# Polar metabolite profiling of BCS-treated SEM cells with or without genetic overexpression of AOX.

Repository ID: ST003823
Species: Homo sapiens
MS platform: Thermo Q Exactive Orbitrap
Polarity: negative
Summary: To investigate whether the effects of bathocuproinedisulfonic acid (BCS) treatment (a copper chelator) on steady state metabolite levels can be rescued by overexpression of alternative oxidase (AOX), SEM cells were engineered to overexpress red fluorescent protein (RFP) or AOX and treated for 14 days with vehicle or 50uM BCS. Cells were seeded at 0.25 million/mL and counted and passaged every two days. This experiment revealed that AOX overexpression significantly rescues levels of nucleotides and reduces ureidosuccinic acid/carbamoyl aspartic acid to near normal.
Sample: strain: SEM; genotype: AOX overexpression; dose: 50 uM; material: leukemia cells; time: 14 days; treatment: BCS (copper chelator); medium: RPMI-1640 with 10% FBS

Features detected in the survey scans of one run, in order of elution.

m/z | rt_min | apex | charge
149.045 | 7.54 | 1.2e5 | -
487.093 | 7.54 | 1.2e5 | -
112.012 | 7.54 | 9.6e4 | -
169.087 | 7.54 | 9.0e4 | -
292.067 | 7.54 | 6.5e4 | -
177.092 | 7.54 | 6.4e4 | -
347.026 | 7.55 | 2.6e5 | 1
291.008 | 7.55 | 1.4e5 | -
549.986 | 7.55 | 9.1e4 | -
206.030 | 7.56 | 1.2e6 | -
229.986 | 7.56 | 1.9e5 | -
189.090 | 7.56 | 1.7e5 | -
264.160 | 7.56 | 1.4e5 | -
356.998 | 7.56 | 1.2e5 | -
229.959 | 7.56 | 6.9e4 | -
254.015 | 7.59 | 1.2e5 | -
149.009 | 7.59 | 7.2e4 | -
200.986 | 7.59 | 6.6e4 | -
425.057 | 7.60 | 1.4e5 | -
405.048 | 7.60 | 1.4e5 | -
424.054 | 7.60 | 1.4e5 | -
127.004 | 7.61 | 2.6e5 | -
170.993 | 7.61 | 1.3e5 | -
207.034 | 7.61 | 7.4e4 | -
303.044 | 7.61 | 6.9e4 | -
166.054 | 7.64 | 3.5e5 | -
330.047 | 7.64 | 2.3e5 | -
423.068 | 7.64 | 9.2e4 | -
172.958 | 7.64 | 7.9e4 | -
784.154 | 7.66 | 2.0e5 | -
223.028 | 7.66 | 1.7e5 | -
390.982 | 7.66 | 1.3e5 | -
204.088 | 7.66 | 8.5e4 | -
398.057 | 7.66 | 8.3e4 | -
134.046 | 7.66 | 7.0e4 | -
210.034 | 7.69 | 1.3e5 | -
198.986 | 7.69 | 1.1e5 | -
399.041 | 7.69 | 8.0e4 | -
112.988 | 7.71 | 6.4e5 | -
408.046 | 7.71 | 2.4e5 | -
193.072 | 7.71 | 1.8e5 | -
143.071 | 7.71 | 1.4e5 | -
88.988 | 7.71 | 1.3e5 | -
419.068 | 7.71 | 1.2e5 | -
197.995 | 7.71 | 1.2e5 | -
135.971 | 7.71 | 1.1e5 | -
185.082 | 7.71 | 1.0e5 | -
161.045 | 7.71 | 9.6e4 | -
92.022 | 7.71 | 9.3e4 | -
187.061 | 7.71 | 7.2e4 | -
132.030 | 7.71 | 6.5e4 | -
127.040 | 7.71 | 6.4e4 | -
158.127 | 7.74 | 1.1e5 | -
259.977 | 7.74 | 1.1e5 | -
213.186 | 7.74 | 9.3e4 | -
166.040 | 7.74 | 7.0e4 | -
261.149 | 7.74 | 6.5e4 | -
220.179 | 7.76 | 3.1e5 | -
323.062 | 7.76 | 2.4e5 | -
111.009 | 7.76 | 1.4e6 | -
87.009 | 7.76 | 1.2e6 | -
162.041 | 7.76 | 2.0e5 | -
166.044 | 7.76 | 7.6e4 | -
313.004 | 7.76 | 7.4e4 | -
319.987 | 7.76 | 7.1e4 | -
260.992 | 7.78 | 2.7e5 | -
586.993 | 7.78 | 1.9e5 | 1
229.987 | 7.78 | 1.7e5 | -
350.977 | 7.78 | 1.6e5 | -
274.000 | 7.78 | 1.6e5 | -
276.987 | 7.78 | 1.3e5 | -
625.951 | 7.78 | 1.3e5 | -
416.946 | 7.78 | 9.7e4 | -
584.976 | 7.78 | 9.1e4 | -
273.976 | 7.78 | 7.2e4 | -
408.060 | 7.79 | 4.0e5 | -
381.031 | 7.79 | 3.1e5 | -
427.053 | 7.79 | 2.4e5 | 1
365.036 | 7.79 | 2.1e5 | -
426.070 | 7.79 | 2.0e5 | -
93.034 | 7.79 | 2.0e5 | -
407.063 | 7.79 | 1.4e5 | -
243.051 | 7.79 | 1.3e5 | -
197.996 | 7.79 | 1.1e5 | -
505.064 | 7.79 | 1.0e5 | 1
249.149 | 7.79 | 8.7e4 | -
401.057 | 7.81 | 4.8e5 | -
364.053 | 7.81 | 1.7e5 | -
201.040 | 7.81 | 1.5e5 | -
404.044 | 7.81 | 1.2e5 | -
197.977 | 7.81 | 1.2e5 | -
419.988 | 7.81 | 8.9e4 | -
397.079 | 7.81 | 8.7e4 | 1
325.998 | 7.81 | 6.4e4 | -
270.946 | 7.83 | 9.3e5 | 1
75.009 | 7.84 | 1.0e6 | -
382.063 | 7.84 | 2.9e5 | -
341.975 | 7.84 | 2.3e5 | -
379.069 | 7.84 | 2.3e5 | -
191.039 | 7.84 | 2.2e5 | -
80.917 | 7.84 | 1.5e5 | -
78.919 | 7.84 | 1.4e5 | -
229.986 | 7.84 | 1.3e5 | -
367.989 | 7.84 | 7.1e4 | -
179.056 | 7.86 | 1.5e5 | -
259.046 | 7.86 | 1.4e5 | -
386.034 | 7.86 | 7.8e4 | -
151.997 | 7.86 | 7.4e4 | -
342.045 | 7.86 | 6.6e4 | -
365.993 | 7.89 | 1.4e6 | 1
99.009 | 7.89 | 1.2e6 | -
403.061 | 7.89 | 2.0e5 | -
422.003 | 7.89 | 1.4e5 | -
197.996 | 7.89 | 1.1e5 | -
578.931 | 7.89 | 9.5e4 | 1
563.949 | 7.89 | 8.6e4 | -
297.883 | 7.89 | 7.7e4 | -
364.991 | 7.91 | 1.0e6 | -
138.986 | 7.91 | 6.8e5 | -
229.986 | 7.91 | 3.1e5 | -
586.992 | 7.91 | 1.9e5 | -
274.000 | 7.91 | 1.7e5 | -
260.993 | 7.91 | 1.7e5 | -
276.987 | 7.91 | 1.5e5 | -
625.951 | 7.91 | 1.2e5 | -
275.979 | 7.91 | 9.7e4 | -
235.170 | 7.91 | 8.2e4 | -
168.984 | 7.91 | 8.2e4 | -
153.991 | 7.91 | 7.8e4 | -
81.046 | 7.91 | 7.3e4 | -
207.015 | 7.94 | 8.2e4 | -
295.885 | 7.96 | 9.9e4 | -
96.970 | 7.97 | 7.9e5 | -
380.052 | 7.97 | 5.6e5 | -
380.064 | 7.97 | 5.5e5 | -
378.049 | 7.97 | 3.9e5 | -
382.051 | 7.97 | 3.3e5 | -
351.074 | 7.97 | 2.1e5 | -
477.069 | 7.97 | 1.6e5 | -
131.018 | 7.97 | 1.5e5 | -
86.025 | 7.97 | 1.3e5 | -
96.977 | 7.97 | 1.2e5 | -
185.112 | 7.97 | 9.8e4 | -
433.080 | 7.97 | 8.1e4 | -
277.943 | 7.97 | 8.0e4 | -
229.958 | 7.97 | 7.5e4 | -
362.053 | 7.99 | 3.6e5 | -
74.991 | 7.99 | 1.6e5 | -
95.980 | 7.99 | 1.6e5 | -
327.047 | 7.99 | 1.5e5 | -
288.055 | 7.99 | 9.7e4 | -
331.049 | 7.99 | 8.1e4 | -
344.977 | 7.99 | 8.0e4 | -
364.991 | 8.01 | 1.4e6 | -
260.992 | 8.01 | 2.1e5 | -
274.000 | 8.01 | 1.7e5 | -
350.976 | 8.01 | 1.4e5 | -
229.986 | 8.01 | 1.1e5 | -
335.001 | 8.01 | 7.6e4 | -
321.985 | 8.01 | 6.8e4 | -
320.063 | 8.01 | 6.6e4 | -
362.040 | 8.02 | 9.3e5 | -
287.052 | 8.02 | 8.4e5 | -
111.020 | 8.02 | 2.7e5 | -
345.027 | 8.02 | 1.6e5 | 1
376.050 | 8.02 | 1.4e5 | -
393.049 | 8.02 | 1.3e5 | -
247.994 | 8.02 | 1.1e5 | -
361.057 | 8.02 | 9.5e4 | -
319.048 | 8.02 | 7.0e4 | -
353.008 | 8.04 | 3.9e5 | 1
111.009 | 8.04 | 1.6e6 | -
160.991 | 8.04 | 6.6e5 | -
135.945 | 8.04 | 9.0e4 | -
262.018 | 8.04 | 7.2e4 | -
71.014 | 8.07 | 3.4e5 | -
220.983 | 8.07 | 1.9e5 | -
377.053 | 8.07 | 1.4e5 | -
379.033 | 8.07 | 1.2e5 | -
290.056 | 8.07 | 1.2e5 | -
397.007 | 8.07 | 8.7e4 | -
350.017 | 8.07 | 7.6e4 | -
130.981 | 8.07 | 7.3e4 | -
377.034 | 8.09 | 2.3e5 | -
315.033 | 8.09 | 1.7e5 | -
349.039 | 8.09 | 6.5e5 | -
349.014 | 8.09 | 4.9e5 | -
305.024 | 8.09 | 2.2e5 | -
266.998 | 8.09 | 2.0e5 | -
395.044 | 8.09 | 1.6e5 | -
200.020 | 8.09 | 1.1e5 | -
163.078 | 8.09 | 1.0e5 | -
331.053 | 8.09 | 9.3e4 | -
157.037 | 8.09 | 8.8e4 | -
535.052 | 8.09 | 7.4e4 | -
84.009 | 8.09 | 7.4e4 | -
367.069 | 8.11 | 2.0e5 | -
421.074 | 8.11 | 7.5e4 | -
369.013 | 8.12 | 6.8e5 | 1
104.007 | 8.12 | 6.3e5 | -
167.021 | 8.12 | 3.4e5 | -
446.990 | 8.12 | 3.2e5 | 1
373.062 | 8.12 | 2.9e5 | -
195.811 | 8.12 | 2.9e5 | -
357.057 | 8.12 | 1.6e5 | -
226.985 | 8.12 | 1.3e5 | -
133.014 | 8.12 | 1.3e5 | -
105.008 | 8.12 | 1.3e5 | -
277.056 | 8.12 | 1.1e5 | -
374.112 | 8.12 | 8.6e4 | -
366.056 | 8.12 | 8.2e4 | -
474.985 | 8.12 | 7.0e4 | -
102.976 | 8.12 | 6.8e4 | -
383.115 | 8.12 | 6.7e4 | -
85.010 | 8.12 | 6.4e4 | -
291.053 | 8.14 | 4.1e5 | -
394.009 | 8.14 | 8.9e4 | -
359.048 | 8.14 | 7.3e4 | -
322.998 | 8.14 | 6.4e4 | -
87.009 | 8.14 | 1.1e6 | -
211.001 | 8.14 | 6.7e5 | -
356.055 | 8.14 | 6.4e5 | -
365.054 | 8.14 | 5.9e5 | -
197.808 | 8.14 | 5.6e5 | -
263.058 | 8.14 | 4.9e5 | -
163.032 | 8.14 | 4.7e5 | -
380.986 | 8.14 | 4.3e5 | -
341.018 | 8.14 | 4.0e5 | 1
195.051 | 8.14 | 3.9e5 | -
163.019 | 8.14 | 3.4e5 | -
353.036 | 8.14 | 2.5e5 | -
329.073 | 8.14 | 2.3e5 | -
189.021 | 8.14 | 2.0e5 | -
199.805 | 8.14 | 2.0e5 | -
173.082 | 8.14 | 1.7e5 | -
163.081 | 8.14 | 1.7e5 | -
73.029 | 8.14 | 1.7e5 | -
338.077 | 8.14 | 1.6e5 | -
257.041 | 8.14 | 1.6e5 | -
103.000 | 8.14 | 1.6e5 | -
201.052 | 8.14 | 1.4e5 | -
364.057 | 8.14 | 1.3e5 | -
350.042 | 8.14 | 1.2e5 | -
293.069 | 8.14 | 1.1e5 | -
396.971 | 8.14 | 9.6e4 | -
371.029 | 8.14 | 9.1e4 | -
175.013 | 8.14 | 8.9e4 | -
365.013 | 8.14 | 7.9e4 | -
340.991 | 8.14 | 6.5e4 | -
339.074 | 8.16 | 5.4e5 | 1
351.056 | 8.17 | 9.5e4 | -
418.995 | 8.17 | 7.9e4 | -
307.085 | 8.19 | 6.6e4 | -
357.068 | 8.19 | 3.3e5 | -
155.000 | 8.19 | 2.9e5 | -
92.928 | 8.19 | 1.8e5 | -
321.064 | 8.19 | 9.8e4 | -
198.986 | 8.19 | 8.8e4 | -
167.988 | 8.19 | 8.3e4 | -
369.067 | 8.21 | 6.7e4 | -
249.025 | 8.22 | 1.0e6 | -
213.981 | 8.22 | 6.5e5 | -
174.012 | 8.22 | 6.1e5 | -
299.062 | 8.22 | 3.1e5 | -
350.054 | 8.22 | 2.4e5 | -
271.067 | 8.22 | 2.3e5 | -
313.023 | 8.22 | 2.2e5 | -
239.003 | 8.22 | 2.2e5 | -
101.004 | 8.22 | 2.1e5 | -
349.058 | 8.22 | 1.7e5 | -
112.012 | 8.22 | 1.5e5 | -
183.006 | 8.22 | 1.4e5 | -
161.026 | 8.22 | 1.3e5 | -
315.057 | 8.22 | 1.2e5 | -
351.073 | 8.22 | 1.0e5 | -
326.073 | 8.22 | 9.8e4 | -
192.988 | 8.22 | 9.6e4 | -
354.068 | 8.22 | 8.5e4 | -
325.058 | 8.22 | 8.2e4 | -
353.089 | 8.22 | 8.0e4 | -
391.002 | 8.22 | 8.0e4 | -
338.973 | 8.22 | 8.0e4 | -
89.024 | 8.24 | 1.5e6 | -
115.003 | 8.24 | 1.4e6 | -
112.988 | 8.24 | 1.0e6 | -
177.040 | 8.24 | 5.8e5 | -
244.023 | 8.24 | 3.9e5 | -
124.988 | 8.24 | 3.3e5 | -
352.070 | 8.24 | 2.4e5 | -
383.064 | 8.24 | 2.2e5 | -
241.012 | 8.24 | 1.9e5 | -
217.048 | 8.24 | 1.7e5 | -
181.072 | 8.24 | 1.2e5 | -
86.025 | 8.24 | 1.2e5 | -
202.036 | 8.24 | 1.0e5 | -
660.979 | 8.24 | 9.0e4 | -
200.020 | 8.24 | 8.5e4 | -
243.009 | 8.24 | 7.8e4 | -
508.033 | 8.24 | 7.2e4 | -
449.073 | 8.24 | 7.0e4 | -
518.963 | 8.24 | 6.6e4 | -
353.053 | 8.26 | 1.1e6 | 1
309.046 | 8.26 | 1.0e6 | 1
567.049 | 8.26 | 1.8e5 | 1
343.051 | 8.26 | 1.1e5 | -
325.095 | 8.26 | 8.5e4 | -
509.017 | 8.26 | 7.3e4 | -
281.051 | 8.27 | 1.1e6 | 1
352.056 | 8.27 | 3.4e5 | -
380.064 | 8.27 | 3.0e5 | -
185.969 | 8.27 | 2.3e5 | -
342.980 | 8.27 | 2.1e5 | -
246.020 | 8.27 | 1.6e5 | -
333.062 | 8.27 | 1.5e5 | -
230.998 | 8.27 | 1.4e5 | -
210.033 | 8.27 | 1.2e5 | -
273.073 | 8.27 | 1.2e5 | -
319.994 | 8.27 | 1.2e5 | -
291.008 | 8.27 | 1.1e5 | -
643.005 | 8.27 | 1.1e5 | 1
250.029 | 8.27 | 1.0e5 | -
563.042 | 8.27 | 9.8e4 | -
589.031 | 8.27 | 8.4e4 | -
319.048 | 8.27 | 8.0e4 | -
435.055 | 8.27 | 7.9e4 | -
230.067 | 8.27 | 7.8e4 | -
366.970 | 8.27 | 7.5e4 | -
329.153 | 8.27 | 7.2e4 | -
534.022 | 8.27 | 7.1e4 | -
512.040 | 8.27 | 6.6e4 | -
638.998 | 8.27 | 6.4e4 | -
246.057 | 8.29 | 1.6e5 | -
437.070 | 8.29 | 1.0e5 | -
289.037 | 8.29 | 6.7e5 | -
322.993 | 8.29 | 4.7e5 | 1
334.058 | 8.29 | 3.9e5 | -
212.002 | 8.29 | 3.6e5 | -
92.928 | 8.29 | 3.0e5 | -
118.051 | 8.29 | 2.6e5 | -
318.986 | 8.29 | 2.1e5 | -
94.925 | 8.29 | 1.9e5 | -
176.028 | 8.29 | 1.4e5 | -
229.958 | 8.29 | 1.4e5 | -
130.998 | 8.29 | 1.1e5 | -
260.992 | 8.29 | 9.5e4 | -
88.012 | 8.29 | 8.8e4 | -
247.004 | 8.29 | 7.3e4 | -
395.064 | 8.29 | 6.8e4 | -
487.993 | 8.29 | 6.6e4 | -
412.040 | 8.29 | 6.6e4 | -
466.012 | 8.31 | 6.9e4 | -
71.014 | 8.32 | 1.5e6 | -
182.988 | 8.32 | 7.4e5 | -
216.993 | 8.32 | 7.3e5 | -
323.043 | 8.32 | 4.8e5 | 1
196.986 | 8.32 | 4.3e5 | -
319.031 | 8.32 | 3.9e5 | -
154.014 | 8.32 | 3.5e5 | -
351.038 | 8.32 | 2.7e5 | -
179.056 | 8.32 | 2.3e5 | -
317.032 | 8.32 | 2.1e5 | -
152.996 | 8.32 | 1.9e5 | -
513.024 | 8.32 | 1.9e5 | -
222.991 | 8.32 | 1.9e5 | -
288.041 | 8.32 | 1.8e5 | -
318.064 | 8.32 | 1.6e5 | -
198.983 | 8.32 | 1.5e5 | -
86.001 | 8.32 | 1.5e5 | -
381.084 | 8.32 | 1.3e5 | -
294.993 | 8.32 | 1.3e5 | -
214.012 | 8.32 | 1.2e5 | -
290.040 | 8.32 | 1.2e5 | -
187.097 | 8.32 | 1.0e5 | -
219.051 | 8.32 | 9.3e4 | -
305.032 | 8.32 | 9.2e4 | -
322.047 | 8.32 | 8.5e4 | -
248.054 | 8.32 | 8.0e4 | -
421.043 | 8.32 | 7.9e4 | -
339.046 | 8.32 | 7.5e4 | -
310.998 | 8.32 | 6.4e4 | -
371.047 | 8.34 | 3.4e5 | 1
275.040 | 8.34 | 9.1e4 | -
144.006 | 8.34 | 1.2e6 | -
345.027 | 8.34 | 7.9e5 | 1
158.993 | 8.34 | 3.7e5 | -
116.007 | 8.34 | 2.9e5 | -
148.022 | 8.34 | 1.6e5 | -
808.122 | 8.34 | 1.5e5 | -
100.012 | 8.34 | 1.4e5 | -
100.040 | 8.34 | 1.3e5 | -
178.975 | 8.34 | 1.2e5 | -
358.016 | 8.34 | 9.0e4 | -
346.059 | 8.34 | 8.3e4 | -
396.972 | 8.34 | 7.5e4 | -
344.030 | 8.36 | 2.0e5 | -
393.036 | 8.36 | 1.6e5 | -
305.015 | 8.36 | 1.5e5 | 1
390.036 | 8.37 | 1.1e6 | -
88.040 | 8.37 | 7.8e5 | -
361.022 | 8.37 | 2.0e5 | -
